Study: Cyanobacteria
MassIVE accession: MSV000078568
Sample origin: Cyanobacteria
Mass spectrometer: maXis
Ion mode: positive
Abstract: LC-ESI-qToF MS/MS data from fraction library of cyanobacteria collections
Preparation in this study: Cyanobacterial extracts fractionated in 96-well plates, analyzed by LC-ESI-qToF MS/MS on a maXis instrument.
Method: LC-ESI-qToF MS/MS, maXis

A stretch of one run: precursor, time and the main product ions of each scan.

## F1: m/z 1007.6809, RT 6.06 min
pk 515.319 100
pk 516.321 31
pk 517.322 11
pk 518.322 7
pk 513.295 6
pk 431.782 6
pk 467.438 6
pk 870.098 5
pk 223.135 5
pk 137.055 5
pk 512.326 5
pk 516.374 5
pk 656.245 5
pk 661.333 5
pk 456.178 5
pk 517.390 5
pk 685.486 5
pk 951.510 5
pk 430.898 5
pk 552.837 5
pk 1000.576 5
pk 649.487 5
pk 495.236 5
pk 950.228 4
pk 540.950 4
pk 680.244 4
pk 392.289 4
pk 723.291 4

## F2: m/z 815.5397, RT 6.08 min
pk 545.254 100
pk 461.331 89
pk 506.298 87
pk 356.919 85
pk 587.814 85
pk 201.012 84
pk 205.164 84
pk 273.180 84
pk 654.722 82
pk 165.128 80
pk 183.073 80
pk 516.347 80
pk 739.898 80
pk 812.395 80
pk 228.140 78
pk 664.336 78
pk 797.281 78
pk 158.962 73
pk 172.981 73
pk 446.769 71
pk 698.912 67
pk 122.100 65
pk 245.134 65
pk 340.839 65
pk 515.320 65
pk 547.906 65
pk 562.245 65
pk 589.214 65

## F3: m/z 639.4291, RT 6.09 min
pk 318.095 100
pk 537.249 90
pk 308.258 87
pk 318.198 87
pk 218.069 85
pk 588.209 83
pk 199.095 77
pk 373.031 73
pk 557.258 72
pk 232.089 70
pk 481.235 68
pk 518.280 68
pk 570.286 68
pk 636.416 68
pk 230.107 67
pk 501.229 65
pk 617.962 65
pk 372.159 63
pk 258.144 62
pk 457.203 62
pk 201.116 60
pk 293.215 60
pk 348.253 60
pk 554.255 60
pk 549.002 58
pk 637.389 57
pk 516.329 43
pk 569.248 42

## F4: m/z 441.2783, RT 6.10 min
pk 309.042 100
pk 373.008 87
pk 297.079 85
pk 371.157 85
pk 401.228 85
pk 366.148 82
pk 394.172 82
pk 166.066 79
pk 339.881 77
pk 396.693 77
pk 172.095 75
pk 238.220 75
pk 298.700 75
pk 396.923 75
pk 186.053 74
pk 362.941 72
pk 383.061 72
pk 401.148 72
pk 165.169 70
pk 438.750 70
pk 184.103 69
pk 405.726 69
pk 127.146 67
pk 338.122 67
pk 255.971 64
pk 382.193 64
pk 411.252 64
pk 438.279 64

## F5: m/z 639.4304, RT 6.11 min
pk 523.700 100
pk 507.137 84
pk 437.246 78
pk 471.138 78
pk 281.160 75
pk 399.015 74
pk 117.999 72
pk 319.282 72
pk 331.288 71
pk 371.169 71
pk 312.216 68
pk 171.065 64
pk 201.162 62
pk 618.195 62
pk 149.040 61
pk 515.341 61
pk 553.394 61
pk 135.112 59
pk 155.067 59
pk 230.116 59
pk 586.285 59
pk 510.234 58
pk 179.097 57
pk 305.017 57
pk 507.217 55
pk 311.197 54
pk 373.190 54
pk 386.802 54

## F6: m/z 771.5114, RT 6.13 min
pk 499.123 100
pk 611.946 97
pk 621.355 97
pk 606.238 92
pk 137.874 90
pk 331.183 83
pk 419.196 83
pk 697.077 83
pk 421.220 82
pk 726.936 82
pk 247.214 77
pk 523.713 77
pk 553.244 77
pk 265.142 75
pk 547.147 75
pk 604.843 75
pk 715.488 73
pk 767.540 73
pk 205.104 72
pk 257.192 70
pk 675.297 70
pk 688.105 70
pk 381.271 68
pk 430.908 68
pk 697.534 68
pk 250.117 67
pk 451.239 67
pk 489.367 67

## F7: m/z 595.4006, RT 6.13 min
pk 587.394 100
pk 470.261 88
pk 188.070 86
pk 530.022 80
pk 271.150 78
pk 356.787 77
pk 323.048 74
pk 332.190 74
pk 255.019 69
pk 340.204 69
pk 558.415 69
pk 263.033 68
pk 313.205 68
pk 515.308 68
pk 463.240 66
pk 592.369 66
pk 177.163 65
pk 279.100 65
pk 449.157 65
pk 239.096 63
pk 347.169 63
pk 570.262 63
pk 232.089 62
pk 250.161 62
pk 392.313 62
pk 158.992 60
pk 473.317 58
pk 233.066 57

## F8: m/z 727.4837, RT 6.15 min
pk 646.443 100
pk 464.247 83
pk 465.191 83
pk 184.074 82
pk 273.180 82
pk 338.100 80
pk 569.426 80
pk 259.107 78
pk 313.170 77
pk 686.435 75
pk 396.835 73
pk 475.203 73
pk 676.383 73
pk 689.437 73
pk 111.079 72
pk 192.062 72
pk 723.418 72
pk 515.324 70
pk 170.090 68
pk 317.155 68
pk 167.114 67
pk 271.125 67
pk 685.377 67
pk 723.484 67
pk 591.027 65
pk 646.392 65
pk 276.926 63
pk 353.266 63

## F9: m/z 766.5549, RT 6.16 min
pk 247.209 100
pk 763.378 82
pk 163.111 80
pk 279.043 75
pk 671.392 73
pk 234.130 70
pk 228.065 68
pk 240.236 68
pk 463.270 63
pk 297.264 62
pk 354.873 62
pk 291.231 61
pk 540.316 61
pk 133.086 59
pk 292.915 59
pk 265.174 58
pk 621.995 56
pk 191.084 55
pk 226.945 55
pk 454.072 55
pk 565.132 55
pk 717.165 55
pk 548.778 54
pk 556.770 54
pk 610.799 54
pk 693.168 54
pk 713.307 54
pk 293.205 52

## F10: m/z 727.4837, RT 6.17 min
pk 725.411 100
pk 642.346 98
pk 724.899 98
pk 582.283 90
pk 500.841 87
pk 165.172 86
pk 723.500 86
pk 345.244 78
pk 325.359 76
pk 706.461 76
pk 553.235 75
pk 273.233 73
pk 481.200 73
pk 511.182 71
pk 605.146 71
pk 326.948 70
pk 656.501 70
pk 303.136 68
pk 657.909 68
pk 243.119 67
pk 491.801 67
pk 546.459 67
pk 688.371 67
pk 240.980 65
pk 653.099 65
pk 682.920 65
pk 715.238 65
pk 354.108 64

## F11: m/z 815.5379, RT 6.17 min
pk 813.469 100
pk 806.597 79
pk 105.068 77
pk 749.386 76
pk 291.082 73
pk 227.152 71
pk 341.159 70
pk 720.805 66
pk 135.010 64
pk 462.949 64
pk 625.102 64
pk 229.151 63
pk 750.492 63
pk 813.562 63
pk 409.084 61
pk 709.586 61
pk 480.122 59
pk 757.383 59
pk 276.122 57
pk 811.544 57
pk 226.958 56
pk 512.808 56
pk 706.271 56
pk 797.208 56
pk 616.429 54
pk 693.828 54
pk 736.341 54
pk 811.465 54

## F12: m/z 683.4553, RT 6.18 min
pk 598.242 100
pk 215.093 71
pk 597.328 70
pk 215.131 65
pk 611.837 63
pk 681.387 63
pk 193.135 62
pk 199.129 61
pk 230.137 59
pk 234.124 59
pk 257.131 57
pk 452.314 57
pk 555.233 57
pk 641.206 56
pk 156.092 55
pk 360.318 54
pk 536.751 53
pk 232.929 52
pk 235.127 52
pk 472.820 52
pk 171.060 51
pk 272.162 51
pk 680.172 51
pk 287.157 49
pk 293.212 49
pk 568.178 49
pk 654.208 49
pk 254.143 48

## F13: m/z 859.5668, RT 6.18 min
pk 781.329 100
pk 727.484 96
pk 226.954 95
pk 475.229 93
pk 714.615 91
pk 857.080 87
pk 834.507 84
pk 199.109 80
pk 551.000 80
pk 855.670 80
pk 176.028 78
pk 536.396 75
pk 678.605 73
pk 135.117 71
pk 518.820 71
pk 744.447 71
pk 840.849 71
pk 468.269 69
pk 566.263 69
pk 655.109 69
pk 677.978 69
pk 845.513 69
pk 249.149 67
pk 540.779 67
pk 588.427 67
pk 709.443 67
pk 763.497 67
pk 510.099 65

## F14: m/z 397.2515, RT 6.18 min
pk 395.223 100
pk 394.250 95
pk 265.106 79
pk 171.117 67
pk 245.110 66
pk 395.255 63
pk 367.170 61
pk 357.227 57
pk 301.139 55
pk 233.078 54
pk 336.397 51
pk 363.089 51
pk 273.082 50
pk 308.328 50
pk 375.198 50
pk 383.338 50
pk 395.326 50
pk 357.178 49
pk 356.667 47
pk 262.920 34

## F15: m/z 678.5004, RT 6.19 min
pk 662.483 100
pk 614.252 82
pk 597.322 78
pk 146.098 74
pk 613.961 72
pk 327.239 71
pk 498.937 71
pk 227.134 69
pk 375.214 68
pk 642.270 68
pk 315.184 67
pk 485.229 67
pk 375.256 65
pk 267.080 64
pk 532.756 64
pk 520.212 61
pk 659.717 61
pk 190.996 58
pk 394.215 58
pk 573.220 58
pk 566.798 57
pk 676.590 57
pk 638.412 56
pk 271.145 54
pk 356.378 54
pk 583.138 54
pk 163.122 53
pk 191.144 53

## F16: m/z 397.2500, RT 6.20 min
pk 394.227 100
pk 394.735 99
pk 271.155 69
pk 321.116 65
pk 297.219 63
pk 395.239 57
pk 188.105 56
pk 394.796 53
pk 286.277 52
pk 301.137 52
pk 124.077 51
pk 185.074 51
pk 322.862 51
pk 199.106 49
pk 395.702 49
pk 233.065 48
pk 240.091 48
pk 147.081 47
pk 140.995 46
pk 122.056 45
pk 135.087 45
pk 271.184 45
pk 286.311 45
pk 394.291 44
pk 395.310 44
pk 381.279 43
pk 316.117 42
pk 103.056 41

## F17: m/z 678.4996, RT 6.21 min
pk 320.232 100
pk 459.231 100
pk 250.183 95
pk 435.209 95
pk 184.076 93
pk 661.435 93
pk 269.113 91
pk 667.885 90
pk 216.037 88
pk 353.230 86
pk 589.769 84
pk 470.188 82
pk 511.313 82
pk 145.096 81
pk 293.242 81
pk 361.180 81
pk 502.736 81
pk 611.143 81
pk 133.085 79
pk 521.161 79
pk 530.421 79
pk 613.685 79
pk 137.100 77
pk 147.088 77
pk 314.192 77
pk 327.005 77
pk 380.285 77
pk 507.360 77

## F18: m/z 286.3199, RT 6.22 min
pk 96.080 100
pk 232.031 87
pk 155.106 79
pk 229.073 75
pk 201.176 74
pk 266.147 74
pk 105.068 71
pk 284.291 71
pk 265.881 68
pk 244.266 63
pk 284.167 63
pk 266.228 60
pk 269.257 60
pk 184.025 59
pk 268.268 59
pk 270.257 59
pk 248.031 56
pk 268.308 54
pk 284.328 51

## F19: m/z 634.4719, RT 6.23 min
pk 423.318 100
pk 617.427 100
pk 499.804 93
pk 206.092 88
pk 133.085 87
pk 189.163 87
pk 418.215 85
pk 226.013 83
pk 274.128 82
pk 283.171 82
pk 560.349 80
pk 291.221 78
pk 581.428 78
pk 513.268 77
pk 279.739 73
pk 632.399 73
pk 226.957 72
pk 370.211 72
pk 545.259 72
pk 618.425 72
pk 171.060 70
pk 622.248 70
pk 155.072 68
pk 333.257 68
pk 379.272 68
pk 438.204 68
pk 247.201 67
pk 171.102 65

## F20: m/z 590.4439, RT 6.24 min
pk 284.892 100
pk 573.398 100
pk 574.404 100
pk 209.120 96
pk 133.086 94
pk 308.258 94
pk 319.225 94
pk 490.310 91
pk 302.160 89
pk 508.369 89
pk 550.831 89
pk 491.395 87
pk 121.065 83
pk 306.270 83
pk 532.384 83
pk 340.200 81
pk 263.123 79
pk 422.229 79
pk 265.087 77
pk 269.136 77
pk 184.117 76
pk 226.948 76
pk 229.136 76
pk 556.380 76
pk 318.223 74
pk 337.109 74
pk 470.110 74
pk 508.800 74

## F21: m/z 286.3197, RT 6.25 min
pk 284.293 100
pk 284.335 62
pk 266.141 61
pk 277.195 57
pk 158.068 52
pk 207.056 48
pk 220.948 46
pk 169.012 42
pk 191.054 42
pk 245.265 42
pk 159.163 38
pk 245.119 38
pk 268.057 38
pk 268.305 38
pk 249.180 36
pk 160.136 33
pk 240.233 32
pk 240.884 31
pk 255.204 30
pk 284.163 28

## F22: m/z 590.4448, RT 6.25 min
pk 177.115 100
pk 132.096 91
pk 141.054 88
pk 385.105 88
pk 573.437 88
pk 248.223 86
pk 272.119 86
pk 513.074 84
pk 344.231 82
pk 198.021 79
pk 475.272 79
pk 546.296 79
pk 575.397 79
pk 144.062 77
pk 221.133 77
pk 245.287 77
pk 382.068 77
pk 363.142 75
pk 425.187 75
pk 456.654 74
pk 308.933 72
pk 340.222 72
pk 519.767 72
pk 93.069 70
pk 295.199 70
pk 320.884 70
pk 509.263 70
pk 253.141 68

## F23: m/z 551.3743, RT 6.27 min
pk 465.254 100
pk 199.095 60
pk 467.314 56
pk 282.314 53
pk 425.209 47
pk 525.248 44
pk 270.991 38
pk 350.410 37
pk 201.181 35
pk 220.941 35
pk 549.385 34
pk 155.069 33
pk 392.155 32
pk 452.221 32
pk 466.193 32
pk 156.075 32
pk 304.086 31
pk 508.800 31
pk 142.059 30
pk 185.115 30
pk 194.025 29
pk 201.080 29
pk 466.253 29
pk 483.118 29
pk 215.084 28
pk 218.080 28
pk 277.145 28
pk 350.183 28

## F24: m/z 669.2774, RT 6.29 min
pk 582.247 100
pk 567.222 79
pk 583.252 58
pk 553.244 55
pk 554.248 42
pk 568.227 25
pk 555.253 21
pk 539.228 19
pk 511.239 18
pk 609.232 14
pk 565.240 14
pk 505.222 14
pk 512.244 14
pk 566.246 14
pk 533.215 13
pk 595.215 11
pk 540.227 10
pk 584.253 10
pk 541.233 10
pk 495.233 9
pk 535.191 8
pk 549.209 8
pk 654.233 8
pk 519.224 7
pk 524.241 7
pk 667.437 7
pk 482.228 7
pk 523.228 7

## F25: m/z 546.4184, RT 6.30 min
pk 529.375 100
pk 403.231 70
pk 530.378 47
pk 465.242 44
pk 425.170 39
pk 247.210 38
pk 317.112 37
pk 516.781 36
pk 163.109 35
pk 467.180 32
pk 254.143 30
pk 405.152 30
pk 447.446 30
pk 538.213 28
pk 278.910 28
pk 339.972 28
pk 543.165 28
pk 156.037 27
pk 492.251 27
pk 494.222 27
pk 543.342 27
pk 288.923 26
pk 527.331 25
pk 162.104 24
pk 453.665 24
pk 479.167 24
pk 506.235 24
pk 297.175 23

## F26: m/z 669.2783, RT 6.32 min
pk 582.247 100
pk 553.244 49
pk 567.226 46
pk 583.250 28
pk 554.249 27
pk 565.242 15
pk 568.225 14
pk 539.229 12
pk 555.252 10
pk 518.193 8
pk 495.237 8
pk 533.217 8
pk 540.232 7
pk 566.249 7
pk 523.228 7
pk 511.234 6
pk 609.232 6
pk 584.249 6
pk 569.231 6
pk 489.180 6
pk 595.218 5
pk 535.201 4
pk 537.243 4
pk 654.228 4
pk 637.222 4
pk 581.249 4
pk 551.211 4
pk 538.248 4

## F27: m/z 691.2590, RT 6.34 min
pk 587.225 100
pk 533.216 77
pk 687.713 73
pk 588.233 63
pk 615.234 63
pk 689.458 63
pk 305.240 61
pk 350.157 57
pk 589.259 56
pk 527.200 54
pk 528.223 54
pk 618.184 53
pk 198.147 52
pk 575.220 52
pk 687.233 50
pk 682.244 49
pk 521.502 48
pk 487.287 47
pk 419.190 46
pk 554.691 46
pk 298.208 45
pk 305.163 45
pk 361.086 45
pk 137.128 44
pk 349.186 44
pk 391.682 44
pk 571.218 44
pk 586.237 44

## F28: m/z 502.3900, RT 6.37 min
pk 485.343 100
pk 500.401 64
pk 359.202 48
pk 360.213 47
pk 121.082 44
pk 379.172 44
pk 136.992 40
pk 247.209 40
pk 246.945 38
pk 498.359 38
pk 177.126 36
pk 466.260 36
pk 210.140 35
pk 159.045 33
pk 415.192 33
pk 221.145 32
pk 480.152 32
pk 126.095 32
pk 189.010 32
pk 417.157 31
pk 203.043 30
pk 275.088 30
pk 365.954 30
pk 417.251 30
pk 468.338 30
pk 411.094 29
pk 487.054 29
pk 165.090 29

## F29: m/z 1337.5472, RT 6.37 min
pk 669.256 100
pk 670.256 31
pk 671.257 12
pk 582.247 7
pk 638.276 5
pk 848.397 5
pk 1255.357 5
pk 1062.079 5
pk 1088.023 4
pk 606.860 4
pk 1249.110 4
pk 672.270 4
pk 669.933 4
pk 985.505 4
pk 668.698 4
pk 535.184 4
pk 676.497 4
pk 557.916 3
pk 583.235 3
pk 158.965 3
pk 751.212 3
pk 1187.376 3
pk 492.869 3
pk 674.086 3
pk 906.876 3
pk 1208.198 3
pk 668.312 3
pk 943.308 3

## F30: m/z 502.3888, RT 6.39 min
pk 485.348 100
pk 360.213 51
pk 500.393 40
pk 291.231 35
pk 359.210 29
pk 486.357 28
pk 149.103 25
pk 353.251 24
pk 253.144 23
pk 155.073 21
pk 421.217 20
pk 186.080 20
pk 276.155 20
pk 121.067 19
pk 247.205 19
pk 255.153 19
pk 332.237 18
pk 459.132 18
pk 95.082 17
pk 185.153 16
pk 254.178 16
pk 398.140 16
pk 435.238 16
pk 487.354 16
pk 133.089 16
pk 308.164 16
pk 425.129 16
pk 177.116 15

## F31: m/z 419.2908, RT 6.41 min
pk 293.136 100
pk 382.741 73
pk 337.240 65
pk 99.047 64
pk 294.146 64
pk 416.353 64
pk 156.991 61
pk 187.080 61
pk 224.794 60
pk 334.175 60
pk 208.211 58
pk 262.930 58
pk 286.123 58
pk 355.885 58
pk 206.017 57
pk 271.190 57
pk 216.005 56
pk 285.107 56
pk 347.188 56
pk 367.181 55
pk 273.095 53
pk 333.174 51
pk 340.905 51
pk 394.021 49
pk 220.102 48
pk 329.768 48
pk 332.255 48
pk 417.211 48

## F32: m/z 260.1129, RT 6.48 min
pk 258.279 100
pk 227.089 11
pk 218.081 9
pk 223.094 9
pk 180.968 9
pk 240.134 9
pk 219.096 8
pk 238.143 8
pk 203.934 7
pk 126.051 7
pk 235.097 7
pk 228.119 7
pk 208.171 7
pk 241.137 7
pk 220.143 6
pk 251.135 6
pk 179.958 6
pk 220.102 6
pk 243.029 6

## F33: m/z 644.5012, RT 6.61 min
pk 443.255 100
pk 641.405 96
pk 641.246 93
pk 636.341 87
pk 641.714 84
pk 125.058 81
pk 247.148 78
pk 459.264 75
pk 265.061 73
pk 133.086 67
pk 227.131 66
pk 403.235 64
pk 454.170 64
pk 498.305 64
pk 239.096 63
pk 282.896 63
pk 640.420 63
pk 440.218 60
pk 508.302 60
pk 555.253 60
pk 642.317 60
pk 346.850 58
pk 483.800 58
pk 454.793 57
pk 484.190 57
pk 637.266 57
pk 237.977 55
pk 325.158 55

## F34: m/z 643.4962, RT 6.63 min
pk 640.405 100
pk 641.421 51
pk 481.488 44
pk 421.726 39
pk 462.362 38
pk 250.174 37
pk 628.474 37
pk 205.161 34
pk 337.108 33
pk 241.110 33
pk 538.121 31
pk 641.755 31
pk 523.754 31
pk 245.053 30
pk 598.895 30
pk 602.285 30
pk 551.836 29
pk 387.169 29
pk 470.382 29
pk 385.151 28
pk 442.342 28
pk 623.455 28
pk 346.098 27
pk 482.423 27
pk 348.234 27
pk 372.831 27
pk 499.166 27
pk 612.167 27

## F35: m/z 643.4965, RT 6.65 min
pk 641.414 100
pk 639.411 53
pk 640.407 51
pk 481.407 39
pk 601.293 38
pk 511.758 37
pk 457.168 31
pk 233.111 29
pk 641.864 28
pk 441.137 28
pk 309.206 27
pk 375.186 25
pk 443.108 25
pk 623.268 25
pk 384.651 24
pk 577.408 24
pk 424.456 24
pk 469.398 24
pk 522.251 24
pk 107.086 23
pk 246.107 23
pk 250.195 23
pk 359.853 23
pk 530.837 23
pk 569.416 23
pk 251.119 22
pk 472.131 22
pk 568.737 22

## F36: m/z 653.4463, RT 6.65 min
pk 650.451 100
pk 353.269 72
pk 401.172 71
pk 631.056 69
pk 554.278 68
pk 505.282 63
pk 336.199 61
pk 406.110 60
pk 523.193 60
pk 415.269 59
pk 493.359 59
pk 248.203 57
pk 291.231 57
pk 503.204 56
pk 515.117 55
pk 611.393 55
pk 606.820 53
pk 651.453 53
pk 369.220 52
pk 593.646 52
pk 483.704 51
pk 571.241 51
pk 583.108 51
pk 270.188 49
pk 459.221 49
pk 477.213 49
pk 553.254 49
pk 319.082 48

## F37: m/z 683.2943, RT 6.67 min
pk 582.246 100
pk 567.225 55
pk 553.242 44
pk 583.253 39
pk 554.248 37
pk 568.227 21
pk 533.219 17
pk 555.251 13
pk 584.253 12
pk 565.242 11
pk 539.230 10
pk 540.228 8
pk 511.230 8
pk 523.235 7
pk 535.198 7
pk 595.219 7
pk 566.246 6
pk 569.227 5
pk 537.243 5
pk 505.220 5
pk 623.252 5
pk 551.224 5
pk 534.219 4
pk 594.204 4
pk 611.290 4
pk 521.215 4
pk 538.241 4
pk 541.230 4

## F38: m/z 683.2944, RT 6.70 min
pk 582.247 100
pk 553.243 47
pk 567.224 43
pk 583.252 28
pk 554.249 25
pk 568.226 14
pk 539.228 14
pk 565.244 12
pk 533.215 11
pk 584.255 8
pk 551.228 8
pk 540.238 8
pk 555.254 7
pk 537.246 6
pk 511.229 6
pk 505.220 6
pk 566.243 6
pk 535.200 6
pk 569.229 5
pk 556.256 5
pk 518.193 5
pk 495.241 4
pk 525.209 4
pk 526.215 4
pk 534.229 4
pk 512.236 4
pk 523.230 3
pk 525.246 3

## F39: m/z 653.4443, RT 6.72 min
pk 572.274 100
pk 570.775 83
pk 336.674 81
pk 432.870 80
pk 481.265 80
pk 281.162 77
pk 185.074 73
pk 495.089 73
pk 526.796 73
pk 651.240 73
pk 376.243 70
pk 149.144 67
pk 282.134 67
pk 457.858 67
pk 554.274 67
pk 199.095 66
pk 380.230 66
pk 413.203 66
pk 559.765 66
pk 592.721 64
pk 607.370 64
pk 650.449 64
pk 651.493 64
pk 327.239 62
pk 639.250 62
pk 651.111 62
pk 403.187 61
pk 440.076 61

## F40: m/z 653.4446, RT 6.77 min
pk 650.451 100
pk 230.119 59
pk 541.168 58
pk 221.107 56
pk 281.163 51
pk 554.244 50
pk 459.081 49
pk 650.903 49
pk 640.919 48
pk 550.784 47
pk 631.072 47
pk 301.185 46
pk 553.263 46
pk 572.384 46
pk 599.768 46
pk 604.426 46
pk 241.218 45
pk 136.090 44
pk 418.948 44
pk 293.120 43
pk 651.911 43
pk 198.108 42
pk 226.942 42
pk 389.201 42
pk 437.300 42
pk 483.359 42
pk 379.145 41
pk 569.277 41

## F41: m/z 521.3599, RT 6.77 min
pk 519.386 100
pk 518.382 78
pk 427.213 76
pk 155.070 70
pk 482.143 70
pk 498.497 66
pk 333.116 65
pk 435.213 65
pk 151.029 64
pk 468.976 62
pk 158.965 59
pk 213.046 59
pk 251.106 59
pk 480.292 59
pk 345.144 58
pk 327.182 55
pk 251.128 53
pk 259.110 53
pk 302.146 53
pk 450.783 53
pk 480.166 53
pk 395.274 51
pk 410.461 51
pk 418.341 51
pk 232.088 49
pk 424.469 49
pk 356.896 47
pk 519.282 47

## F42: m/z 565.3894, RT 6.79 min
pk 421.234 100
pk 212.939 66
pk 465.240 61
pk 538.249 56
pk 466.240 54
pk 479.243 54
pk 494.269 52
pk 563.335 47
pk 384.351 42
pk 430.926 41
pk 247.179 40
pk 422.253 39
pk 435.260 39
pk 245.926 38
pk 447.703 38
pk 248.153 37
pk 265.164 37
pk 80.039 36
pk 281.185 36
pk 141.144 35
pk 369.238 35
pk 216.921 34
pk 264.278 34
pk 253.106 34
pk 402.412 33
pk 480.278 33
pk 145.098 32
pk 127.040 32

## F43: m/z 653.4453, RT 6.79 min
pk 315.173 100
pk 651.410 98
pk 650.481 94
pk 650.826 78
pk 400.917 74
pk 230.980 71
pk 366.287 71
pk 470.213 71
pk 392.309 69
pk 526.157 69
pk 202.111 68
pk 233.102 68
pk 270.319 68
pk 289.072 66
pk 551.244 65
pk 553.206 65
pk 243.132 63
pk 263.107 63
pk 650.232 63
pk 521.233 62
pk 267.031 60
pk 281.168 60
pk 385.179 60
pk 443.129 60
pk 531.777 60
pk 553.337 60
pk 554.245 60
pk 477.187 59

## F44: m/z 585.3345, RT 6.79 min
pk 199.094 100
pk 499.204 79
pk 566.726 72
pk 133.086 69
pk 170.984 68
pk 250.255 68
pk 322.218 68
pk 332.182 67
pk 209.094 64
pk 276.155 63
pk 297.243 61
pk 328.172 61
pk 450.317 61
pk 171.062 60
pk 439.900 60
pk 432.220 59
pk 514.129 59
pk 167.111 57
pk 542.256 56
pk 565.325 56
pk 345.240 55
pk 134.089 53
pk 218.078 53
pk 299.174 53
pk 349.275 53
pk 424.809 53
pk 546.365 53
pk 583.282 53

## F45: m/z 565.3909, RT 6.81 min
pk 479.235 100
pk 465.237 92
pk 155.022 76
pk 421.235 75
pk 362.925 62
pk 435.256 55
pk 550.510 50
pk 563.339 50
pk 562.236 48
pk 494.277 47
pk 383.290 42
pk 360.960 41
pk 369.208 41
pk 388.180 41
pk 118.050 40
pk 248.219 39
pk 364.664 39
pk 562.428 39
pk 169.028 38
pk 353.205 38
pk 380.723 38
pk 430.908 38
pk 63.014 37
pk 163.152 36
pk 255.111 36
pk 358.209 36
pk 370.226 36
pk 492.263 36

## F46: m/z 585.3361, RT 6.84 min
pk 499.200 100
pk 582.385 98
pk 583.353 95
pk 186.088 90
pk 583.271 79
pk 550.251 75
pk 253.151 73
pk 220.935 68
pk 517.822 68
pk 244.932 64
pk 537.903 64
pk 226.953 63
pk 133.086 62
pk 456.917 62
pk 407.229 60
pk 315.192 58
pk 316.230 58
pk 216.118 57
pk 543.879 56
pk 379.916 55
pk 121.104 54
pk 157.120 54
pk 582.341 54
pk 280.298 52
pk 228.133 51
pk 484.334 51
pk 545.430 51
pk 548.456 51

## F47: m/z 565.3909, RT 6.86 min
pk 111.056 100
pk 362.918 99
pk 550.520 90
pk 563.532 88
pk 523.357 82
pk 156.077 81
pk 169.085 76
pk 413.235 76
pk 475.258 75
pk 421.235 73
pk 562.725 73
pk 203.048 72
pk 325.197 72
pk 265.264 69
pk 287.150 69
pk 117.069 67
pk 220.923 67
pk 226.959 67
pk 264.261 67
pk 428.896 67
pk 444.776 67
pk 563.405 67
pk 563.636 67
pk 563.856 67
pk 511.186 66
pk 563.294 66
pk 184.106 64
pk 538.868 64

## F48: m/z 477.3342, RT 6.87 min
pk 374.855 100
pk 389.667 84
pk 199.019 71
pk 416.734 71
pk 454.720 71
pk 403.163 70
pk 301.133 65
pk 407.333 65
pk 271.111 64
pk 475.343 64
pk 211.092 62
pk 325.089 62
pk 406.202 62
pk 324.863 61
pk 338.165 61
pk 125.038 59
pk 260.852 58
pk 337.154 58
pk 397.290 58
pk 139.038 55
pk 280.891 55
pk 475.423 55
pk 252.100 54
pk 392.805 54
pk 459.285 54
pk 365.314 52
pk 407.289 52
pk 415.184 52

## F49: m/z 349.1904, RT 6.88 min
pk 275.097 100
pk 285.100 44
pk 271.324 34
pk 259.090 32
pk 297.099 32
pk 251.096 31
pk 293.211 31
pk 171.200 29
pk 261.152 29
pk 321.154 27
pk 347.189 27
pk 312.124 26
pk 241.013 25
pk 273.094 25
pk 276.102 25
pk 251.068 24
pk 346.268 24
pk 319.700 24
pk 347.220 24
pk 78.021 23
pk 246.076 23
pk 260.091 23
pk 288.179 23
pk 308.967 23
pk 318.655 23
pk 122.056 23
pk 300.113 23
pk 330.215 23

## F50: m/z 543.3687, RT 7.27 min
pk 498.480 100
pk 507.497 83
pk 541.291 81
pk 499.349 73
pk 263.983 69
pk 479.986 69
pk 403.127 56
pk 45.992 55
pk 132.987 53
pk 362.929 52
pk 120.081 49
pk 288.926 49
pk 381.333 49
pk 505.344 49
pk 159.117 47
pk 195.035 47
pk 501.455 47
pk 156.032 45
pk 352.312 45
pk 460.169 45
pk 416.190 44
pk 463.355 42
pk 175.123 41
pk 260.149 41
pk 523.307 41

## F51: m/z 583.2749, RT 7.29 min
pk 581.313 100
pk 539.224 71
pk 568.232 52
pk 540.238 38
pk 569.246 32
pk 565.238 23
pk 494.276 20
pk 422.235 20
pk 567.404 17
pk 541.240 17
pk 493.264 16
pk 555.268 16
pk 524.227 15
pk 479.245 14
pk 580.380 13
pk 253.220 13
pk 481.233 13
pk 581.440 13
pk 501.369 12
pk 566.275 12
pk 405.216 12
pk 504.271 12
pk 132.987 12
pk 362.827 12
pk 503.204 12
pk 509.545 12
pk 570.242 12
pk 449.189 11
